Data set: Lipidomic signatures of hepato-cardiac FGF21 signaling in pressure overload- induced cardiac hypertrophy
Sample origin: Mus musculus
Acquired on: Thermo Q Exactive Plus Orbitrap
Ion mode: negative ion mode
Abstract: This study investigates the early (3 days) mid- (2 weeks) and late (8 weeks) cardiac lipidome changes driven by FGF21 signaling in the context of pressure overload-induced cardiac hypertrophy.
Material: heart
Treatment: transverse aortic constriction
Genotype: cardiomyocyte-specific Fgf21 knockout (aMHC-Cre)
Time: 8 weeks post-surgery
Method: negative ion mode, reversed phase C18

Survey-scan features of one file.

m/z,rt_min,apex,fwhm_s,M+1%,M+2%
417.0174,14.47,7.0e4,72,-,-
279.0064,14.47,6.6e4,154,-,-
245.0041,14.47,6.6e4,26,-,-
515.0518,14.47,6.6e4,17,-,-
240.8251,14.48,3.5e5,55,-,-
158.8848,14.49,2.7e5,86,-,-
188.8866,14.50,3.9e5,89,-,-
172.8886,14.50,9.6e4,28,-,-
242.8234,14.52,2.1e5,54,-,-
235.9305,14.52,1.0e5,16,-,-
238.9321,14.52,8.4e4,18,-,-
200.9392,14.53,3.2e5,84,-,-
828.6501,14.53,2.6e5,4,44,-
206.9417,14.54,3.0e5,83,-,-
178.8873,14.54,1.5e5,46,-,-
826.5118,14.54,1.1e5,3,-,-
673.4823,14.54,1.0e5,50,-,-
222.9994,14.54,8.4e4,221,-,-
823.5125,14.54,7.9e4,3,-,-
239.0143,14.54,6.2e4,19,-,-
203.9402,14.56,3.5e5,21,-,-
1012.7751,14.56,3.1e5,5,67,25
224.8797,14.57,1.2e5,51,-,-
1038.7910,14.57,9.1e4,7,-,-
399.0269,14.57,6.7e4,67,-,-
453.0184,14.57,6.1e4,32,-,-
381.2326,14.57,6.1e4,63,-,-
232.9295,14.58,6.7e4,19,-,-
539.0349,14.58,6.3e4,36,-,-
327.0079,14.58,6.3e4,8,-,-
509.0245,14.58,6.2e4,33,-,-
1493.9502,14.59,1.9e5,6,89,40
233.9303,14.59,1.3e5,80,-,-
237.8674,14.59,6.3e4,4,-,-
230.9881,14.63,6.3e4,5,-,-
323.0138,14.64,1.2e5,22,-,-
559.0216,14.64,6.2e4,33,-,-
771.4796,14.66,1.1e5,5,81,-
742.6332,14.66,6.6e4,20,-,-
547.0586,14.66,6.2e4,75,-,-
603.0479,14.66,6.1e4,64,-,-
212.9973,14.70,7.2e4,12,-,-
609.5582,14.71,1.9e5,13,-,-
205.0974,14.71,6.7e4,11,-,-
317.0063,14.71,6.2e4,9,-,-
205.8770,14.72,4.1e5,6,-,-
192.8554,14.72,4.1e5,5,-,-
180.8551,14.72,4.0e5,11,-,-
201.8791,14.72,3.8e5,6,-,-
204.8782,14.72,3.7e5,6,-,-
179.8561,14.72,3.6e5,11,-,-
1056.8014,14.72,3.6e5,5,60,-
197.8513,14.72,3.4e5,4,-,-
794.6227,14.72,3.3e5,5,59,-
170.8321,14.72,3.2e5,4,-,-
195.8543,14.72,3.1e5,4,-,-
161.9124,14.72,3.0e5,5,-,-
206.8784,14.72,2.8e5,5,-,-
214.8458,14.72,2.8e5,10,-,-
209.8799,14.72,2.8e5,5,-,-
219.8747,14.72,2.7e5,5,-,-
150.8883,14.72,2.6e5,14,-,-
197.8071,14.72,2.5e5,5,-,-
203.8774,14.72,2.4e5,6,-,-
696.6518,14.72,2.2e5,5,35,-
172.8291,14.72,2.2e5,4,-,-
165.8362,14.72,2.2e5,4,-,-
173.8813,14.72,2.2e5,4,-,-
199.8502,14.72,2.2e5,6,-,-
163.8391,14.72,2.0e5,4,-,-
181.8562,14.72,1.9e5,11,-,-
184.8577,14.72,1.9e5,11,-,-
218.8752,14.72,1.9e5,5,-,-
168.8351,14.72,1.8e5,5,-,-
195.8100,14.72,1.8e5,6,-,-
153.8673,14.72,1.6e5,5,-,-
410.1624,14.72,1.5e5,6,-,-
213.8464,14.72,1.5e5,6,-,-
249.8918,14.72,1.4e5,5,-,-
189.8605,14.72,1.4e5,4,-,-
239.8682,14.72,1.3e5,6,-,-
234.8196,14.72,1.3e5,6,-,-
218.8773,14.72,1.2e5,10,-,-
216.8479,14.72,1.2e5,10,-,-
220.8725,14.72,1.1e5,4,-,-
237.8675,14.72,9.8e4,5,-,-
199.8041,14.72,9.7e4,8,-,-
155.8644,14.72,9.2e4,6,-,-
233.8694,14.72,9.2e4,6,-,-
173.1002,14.72,8.5e4,15,-,-
236.8686,14.72,8.1e4,6,-,-
247.8988,14.72,7.7e4,4,-,-
304.8661,14.72,7.6e4,52,-,-
208.9836,14.72,6.3e4,26,-,-
208.8483,14.75,3.5e5,6,-,-
178.8554,14.75,2.4e5,11,-,-
212.8451,14.75,2.4e5,6,-,-
211.8463,14.75,2.2e5,11,-,-
210.8455,14.75,1.3e5,10,-,-
517.0312,14.75,6.6e4,75,-,-
275.1405,14.75,6.1e4,18,-,-
661.0321,14.77,6.1e4,10,-,-
237.1242,14.77,6.0e4,6,-,-
1469.9504,14.78,1.9e5,7,95,-
218.9880,14.78,1.5e5,390,-,-
332.9984,14.78,6.7e4,73,-,-
180.9908,14.79,6.3e4,15,-,-
573.0570,14.79,6.1e4,17,-,-
341.0042,14.81,1.2e5,33,-,-
725.6424,14.82,2.3e5,7,53,-
597.0190,14.82,6.7e4,76,-,-
230.9875,14.82,6.4e4,7,-,-
746.6155,14.83,2.0e5,11,-,-
445.0322,14.83,7.4e4,48,-,-
747.4801,14.85,2.8e5,5,127,-
610.5616,14.85,6.4e4,15,-,-
485.0250,14.85,6.3e4,50,-,-
331.0228,14.85,6.3e4,8,-,-
515.0520,14.85,6.1e4,24,-,-
1032.8016,14.86,6.8e4,3,-,-
317.0067,14.86,6.5e4,29,-,-
245.0042,14.86,6.5e4,19,-,-
591.0479,14.87,7.4e4,92,-,-
661.0322,14.88,7.6e4,11,-,-
563.0164,14.88,7.2e4,29,-,-
581.0247,14.88,6.3e4,13,-,-
529.0307,14.89,8.9e4,61,-,-
293.1797,14.91,1.5e5,56,-,-
601.0311,14.91,8.2e4,49,-,-
209.8799,14.91,6.9e4,7,-,-
595.0230,14.91,6.7e4,23,-,-
162.8872,14.93,6.8e4,16,-,-
245.8947,14.94,3.3e5,5,-,-
211.8463,14.94,1.4e5,8,-,-
1040.8071,14.94,1.1e5,5,-,-
1395.9344,14.94,1.1e5,5,76,54
579.0281,14.94,8.5e4,74,-,-
212.9973,14.94,7.6e4,11,-,-
239.8682,14.94,7.2e4,5,-,-
381.0002,14.94,6.6e4,5,-,-
198.9035,14.94,6.5e4,5,-,-
669.0399,14.94,6.2e4,23,-,-
203.8774,14.94,6.1e4,5,-,-
481.0302,14.94,6.1e4,9,-,-
210.8479,14.96,3.8e5,7,-,-
158.8919,14.96,2.8e5,16,-,-
859.5887,14.96,1.9e5,15,-,-
244.8971,14.96,1.6e5,5,-,-
213.8464,14.96,8.8e4,8,-,-
206.8784,14.96,8.8e4,7,-,-
217.8776,14.96,6.9e4,3,-,-
677.0260,14.96,6.1e4,7,-,-
207.8778,14.97,1.8e5,7,-,-
397.0310,14.98,8.0e4,235,-,-
230.9882,14.98,6.2e4,10,-,-
657.0570,14.98,6.0e4,59,-,-
429.0371,15.00,6.6e4,159,-,-
274.9960,15.00,6.4e4,19,-,-
709.6475,15.01,6.6e4,8,-,-
725.6424,15.02,2.5e5,8,47,-
746.6154,15.02,2.4e5,9,25,-
1469.9477,15.02,2.3e5,7,-,-
1027.8674,15.02,8.3e4,15,-,-
473.2829,15.03,1.9e5,8,33,-
575.0531,15.03,6.3e4,17,-,-
495.0289,15.04,9.2e4,58,-,-
231.0047,15.04,8.5e4,151,-,-
463.0228,15.04,7.1e4,114,-,-
555.0297,15.04,6.1e4,24,-,-
1470.9512,15.05,2.0e5,8,-,-
722.6678,15.05,1.4e5,4,56,-
675.0475,15.05,7.7e4,42,-,-
610.5618,15.05,6.3e4,11,-,-
251.0112,15.05,6.1e4,36,-,-
607.0422,15.05,6.1e4,6,-,-
545.0257,15.07,7.4e4,57,-,-
245.0042,15.07,7.2e4,16,-,-
637.0332,15.07,7.2e4,16,-,-
581.0444,15.07,6.8e4,13,-,-
397.2274,15.07,6.6e4,45,-,-
381.0201,15.08,9.1e4,27,-,-
613.0510,15.08,6.5e4,33,-,-
661.0325,15.08,6.3e4,27,-,-
212.9974,15.09,9.6e4,53,-,-
403.0215,15.09,8.2e4,46,-,-
559.0413,15.09,8.1e4,201,-,-
367.0042,15.09,7.4e4,69,-,-
557.0255,15.09,6.6e4,76,-,-
748.4878,15.10,1.0e5,6,60,-
465.0180,15.10,9.0e4,211,-,-
541.0510,15.10,7.2e4,76,-,-
401.0061,15.12,8.7e4,59,-,-
413.0261,15.12,8.2e4,47,-,-
597.0558,15.12,6.3e4,67,-,-
649.0325,15.12,6.3e4,10,-,-
347.0141,15.12,6.2e4,27,-,-
269.0021,15.13,6.1e4,58,-,-
467.0340,15.15,6.6e4,104,-,-
723.4984,15.15,6.6e4,75,-,-
453.0184,15.15,6.4e4,38,-,-
843.5936,15.18,8.1e4,18,-,-
162.8872,15.18,7.0e4,17,-,-
205.0086,15.18,6.5e4,39,-,-
421.0122,15.18,6.1e4,31,-,-
609.0191,15.18,6.0e4,4,-,-
742.6329,15.19,9.9e4,21,-,-
198.8636,15.19,6.1e4,5,-,-
180.8894,15.21,6.8e4,12,-,-
161.8883,15.21,6.3e4,17,-,-
338.8582,15.22,8.0e4,9,-,-
332.8561,15.22,6.6e4,8,-,-
198.9035,15.23,1.8e5,6,-,-
217.8776,15.23,1.7e5,5,-,-
160.8851,15.23,1.6e5,13,-,-
190.8583,15.23,1.2e5,6,-,-
247.8923,15.23,1.2e5,6,-,-
234.9292,15.23,1.1e5,34,-,-
197.8071,15.23,1.0e5,4,-,-
171.8842,15.23,7.9e4,7,-,-
195.8100,15.23,6.9e4,6,-,-
239.8682,15.23,6.5e4,8,-,-
170.8321,15.23,6.2e4,5,-,-
158.8919,15.24,2.7e5,19,-,-
657.0567,15.24,6.4e4,19,-,-
230.9877,15.26,7.0e4,11,-,-
627.0293,15.26,6.1e4,40,-,-
176.8584,15.27,3.2e5,13,-,-
533.0427,15.27,8.2e4,76,-,-
513.0191,15.27,8.0e4,123,-,-
312.1675,15.27,6.8e4,58,-,-
1423.9662,15.28,2.1e5,7,65,47
609.0387,15.28,7.2e4,94,-,-
509.0443,15.28,7.0e4,65,-,-
481.0131,15.28,6.5e4,51,-,-
531.0468,15.28,6.0e4,7,-,-
724.4876,15.29,1.3e5,7,102,-
491.0340,15.30,6.6e4,5,-,-
317.0069,15.30,6.5e4,9,-,-
449.0071,15.30,6.1e4,33,-,-
1471.9633,15.31,1.6e5,6,76,-
455.0144,15.31,9.4e4,197,-,-
595.0227,15.31,6.5e4,16,-,-
451.0029,15.31,6.4e4,22,-,-
230.9882,15.31,6.4e4,6,-,-
549.0378,15.31,6.4e4,104,-,-
623.0543,15.31,6.0e4,69,-,-
224.9957,15.33,6.9e4,71,-,-
527.0350,15.35,9.5e4,58,-,-
577.0322,15.35,7.6e4,159,-,-
663.0485,15.35,6.9e4,30,-,-
445.0120,15.35,6.2e4,102,-,-
187.9409,15.35,6.0e4,62,-,-
268.9857,15.37,6.9e4,252,-,-
158.8918,15.42,2.0e5,3,-,-
199.8502,15.43,1.2e5,6,-,-
165.0658,15.43,7.1e4,70,-,-
275.1406,15.43,6.2e4,13,-,-
709.6478,15.44,6.7e4,8,-,-
207.0768,15.44,6.6e4,7,-,-
173.0709,15.44,6.3e4,8,-,-
223.1083,15.44,6.0e4,17,-,-
609.5581,15.45,2.0e5,5,36,-
581.5271,15.45,1.8e5,9,45,-
862.6856,15.45,9.0e4,3,-,-
189.0660,15.45,6.6e4,19,-,-
217.0977,15.45,6.6e4,27,-,-
203.0818,15.45,6.0e4,24,-,-
332.8560,15.49,7.8e4,60,-,-
230.9877,15.49,7.6e4,7,-,-
238.9321,15.49,7.3e4,33,-,-
235.9306,15.49,6.3e4,43,-,-
158.8919,15.50,3.1e5,11,-,-
199.8502,15.50,1.4e5,9,-,-
230.9313,15.50,9.2e4,17,-,-
353.0048,15.50,6.5e4,161,-,-
483.0457,15.50,6.2e4,52,-,-
180.8894,15.50,6.1e4,7,-,-
245.0041,15.52,7.3e4,8,-,-
335.0141,15.52,6.2e4,18,-,-
293.1797,15.53,1.5e5,15,-,-
281.0052,15.53,6.4e4,12,-,-
391.0024,15.55,7.4e4,86,-,-
1425.9815,15.57,8.6e4,7,111,-
209.0036,15.57,7.6e4,71,-,-
298.9962,15.59,6.4e4,16,-,-
615.0465,15.60,6.2e4,96,-,-
1478.0121,15.61,2.4e5,8,98,43
383.0156,15.61,1.0e5,45,-,-
332.9984,15.61,7.2e4,36,-,-
336.9934,15.61,6.1e4,55,-,-
541.0311,15.61,6.0e4,54,-,-
275.1405,15.62,8.1e4,16,-,-
301.0119,15.62,6.3e4,43,-,-
657.0569,15.62,6.1e4,15,-,-
691.0424,15.62,6.1e4,31,-,-
315.0078,15.63,7.8e4,51,-,-
245.0042,15.65,7.3e4,51,-,-
569.0244,15.65,6.7e4,120,-,-
240.8250,15.66,2.8e5,43,-,-
212.8451,15.66,1.8e5,14,-,-
333.8567,15.66,1.4e5,42,-,-
246.9998,15.66,1.1e5,363,-,-
258.9009,15.66,1.0e5,8,-,-
174.8278,15.66,9.9e4,6,-,-
551.0335,15.66,7.9e4,152,-,-
230.9879,15.66,7.2e4,17,-,-
431.0163,15.66,7.2e4,175,-,-
607.0598,15.66,7.1e4,46,-,-
539.0349,15.66,6.6e4,18,-,-
571.0413,15.66,6.5e4,20,-,-
343.0196,15.66,6.3e4,7,-,-
395.0153,15.66,6.2e4,19,-,-
433.0487,15.66,6.1e4,32,-,-
525.0193,15.66,6.1e4,8,-,-
201.8791,15.69,3.3e5,10,-,-
165.8362,15.69,2.9e5,7,-,-
161.9124,15.69,2.7e5,7,-,-
243.8241,15.69,2.7e5,52,-,-
168.8351,15.69,2.6e5,9,-,-
163.8391,15.69,2.5e5,7,-,-
211.8463,15.69,1.9e5,14,-,-
246.8949,15.69,1.8e5,9,-,-
173.8813,15.69,1.8e5,10,-,-
243.9529,15.69,1.8e5,9,-,-
189.8605,15.69,1.2e5,9,-,-
155.8644,15.69,1.1e5,6,-,-
194.8526,15.69,9.6e4,8,-,-
233.8694,15.69,8.9e4,6,-,-
191.8576,15.69,8.1e4,8,-,-
177.9075,15.69,8.0e4,14,-,-
234.8197,15.69,7.9e4,11,-,-
247.8989,15.69,7.8e4,11,-,-
382.1316,15.69,6.8e4,21,-,-
509.0245,15.69,6.6e4,30,-,-
579.0651,15.69,6.0e4,21,-,-
201.8582,15.71,1.2e5,30,-,-
531.0272,15.71,7.2e4,29,-,-
274.9959,15.79,7.3e4,41,-,-
235.9305,15.81,7.8e4,35,-,-
158.8919,15.82,2.7e5,8,-,-
599.0351,15.82,7.0e4,129,-,-
238.9321,15.82,6.7e4,11,-,-
581.0441,15.82,6.4e4,89,-,-
451.0028,15.82,6.2e4,21,-,-
175.8877,15.83,9.2e4,13,-,-
172.8887,15.83,6.5e4,56,-,-
597.0189,15.84,6.0e4,45,-,-
166.0862,15.88,1.7e5,73,-,-
253.1194,15.88,1.4e5,74,-,-
214.0979,15.88,1.0e5,73,-,-
421.0123,15.88,6.8e4,21,-,-
175.0866,15.88,6.4e4,158,-,-
655.0415,15.89,6.0e4,35,-,-
219.1133,15.90,1.9e5,273,-,-
583.0400,15.93,7.5e4,187,-,-
371.0151,15.95,9.5e4,207,-,-
169.0071,15.95,6.5e4,14,-,-
575.0531,15.95,6.4e4,104,-,-
321.0182,15.98,7.4e4,64,-,-
212.9973,15.98,6.8e4,22,-,-
365.0048,15.98,6.4e4,22,-,-
509.0245,15.98,6.3e4,33,-,-
179.8560,16.00,4.1e5,11,-,-
214.8508,16.00,3.6e5,10,-,-
208.8483,16.00,2.5e5,9,-,-
336.8563,16.00,2.3e5,45,-,-
181.8561,16.00,2.1e5,8,-,-
178.8553,16.00,2.1e5,9,-,-
218.8751,16.00,2.0e5,5,-,-
396.1464,16.00,1.9e5,7,-,-
199.8482,16.00,1.9e5,6,-,-
249.8918,16.00,1.8e5,8,-,-
201.8012,16.00,1.2e5,10,-,-
382.1313,16.00,1.2e5,7,-,-
437.0233,16.00,1.0e5,287,-,-
230.1030,16.00,8.8e4,10,-,-
205.0975,16.00,7.9e4,88,-,-
338.8581,16.00,7.7e4,80,-,-
284.9970,16.00,7.7e4,53,-,-
395.0154,16.00,6.9e4,38,-,-
385.0313,16.00,6.8e4,36,-,-
673.0518,16.00,6.7e4,14,-,-
679.0599,16.00,6.6e4,28,-,-
249.1244,16.00,6.5e4,92,-,-
162.8379,16.00,6.2e4,10,-,-
191.8567,16.00,6.2e4,7,-,-
180.8550,16.01,4.1e5,8,-,-
186.1126,16.01,4.0e5,22,-,-
168.8351,16.01,4.0e5,6,-,-
161.9124,16.01,3.8e5,7,-,-
173.8812,16.01,3.5e5,5,-,-
172.8291,16.01,3.2e5,6,-,-
211.8493,16.01,3.2e5,9,-,-
203.8774,16.01,3.0e5,5,-,-
206.8783,16.01,2.8e5,8,-,-
199.8502,16.01,2.7e5,11,-,-
209.8798,16.01,2.6e5,6,-,-
242.9057,16.01,2.6e5,7,-,-
218.8770,16.01,2.6e5,5,-,-
214.8458,16.01,2.6e5,13,-,-
